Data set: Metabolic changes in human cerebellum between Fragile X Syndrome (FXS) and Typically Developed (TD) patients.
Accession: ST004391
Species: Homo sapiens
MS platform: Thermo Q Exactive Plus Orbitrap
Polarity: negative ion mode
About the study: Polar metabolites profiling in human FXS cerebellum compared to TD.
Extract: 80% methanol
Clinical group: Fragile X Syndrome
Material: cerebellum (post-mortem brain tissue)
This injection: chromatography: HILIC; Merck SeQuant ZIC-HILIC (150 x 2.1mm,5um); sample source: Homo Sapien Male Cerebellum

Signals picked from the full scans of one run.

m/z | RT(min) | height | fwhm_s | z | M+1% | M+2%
143.915 | 5.72 | 1.3e5 | 70 | - | - | -
178.071 | 5.72 | 2.2e4 | 10 | - | - | -
164.954 | 5.72 | 2.1e4 | 10 | - | - | -
137.023 | 5.72 | 1.8e4 | 6 | - | - | -
100.932 | 5.75 | 4.5e4 | 18 | - | - | -
220.101 | 5.75 | 4.0e4 | 22 | - | - | -
219.992 | 5.75 | 2.6e4 | 26 | - | - | -
139.006 | 5.75 | 2.4e4 | 66 | - | - | -
156.066 | 5.75 | 2.4e4 | 16 | - | - | -
144.915 | 5.75 | 1.9e4 | 12 | - | - | -
138.940 | 5.77 | 2.3e4 | 6 | - | - | -
213.143 | 5.77 | 1.9e4 | 9 | - | - | -
138.019 | 5.77 | 1.7e4 | 13 | - | - | -
255.219 | 5.77 | 1.7e4 | 38 | - | - | -
225.064 | 5.80 | 3.1e4 | 9 | - | - | -
110.975 | 5.80 | 2.6e4 | 56 | - | - | -
124.000 | 5.80 | 2.3e4 | 9 | - | - | -
233.021 | 5.80 | 2.2e4 | 10 | - | - | -
200.173 | 5.80 | 2.1e4 | 18 | - | - | -
74.990 | 5.80 | 1.7e4 | 13 | - | - | -
130.040 | 5.82 | 1.5e5 | 6 | - | - | -
123.055 | 5.82 | 1.5e5 | 7 | - | - | -
121.051 | 5.82 | 1.5e5 | 6 | - | - | -
118.040 | 5.82 | 1.5e5 | 6 | - | - | -
82.028 | 5.82 | 1.4e5 | 7 | - | - | -
150.066 | 5.82 | 1.3e5 | 9 | - | - | -
122.034 | 5.82 | 1.3e5 | 6 | - | - | -
175.062 | 5.82 | 1.3e5 | 6 | - | - | -
133.051 | 5.82 | 1.2e5 | 6 | - | - | -
189.077 | 5.82 | 1.2e5 | 6 | - | - | -
124.050 | 5.82 | 1.1e5 | 6 | - | - | -
162.066 | 5.82 | 1.0e5 | 6 | - | - | -
147.067 | 5.82 | 1.0e5 | 6 | - | - | -
107.024 | 5.82 | 1.0e5 | 6 | - | - | -
177.077 | 5.82 | 8.5e4 | 6 | - | - | -
149.046 | 5.82 | 8.5e4 | 7 | - | - | -
110.035 | 5.82 | 8.2e4 | 7 | - | - | -
111.055 | 5.82 | 7.5e4 | 6 | - | - | -
144.056 | 5.82 | 7.4e4 | 6 | - | - | -
187.062 | 5.82 | 7.1e4 | 7 | - | - | -
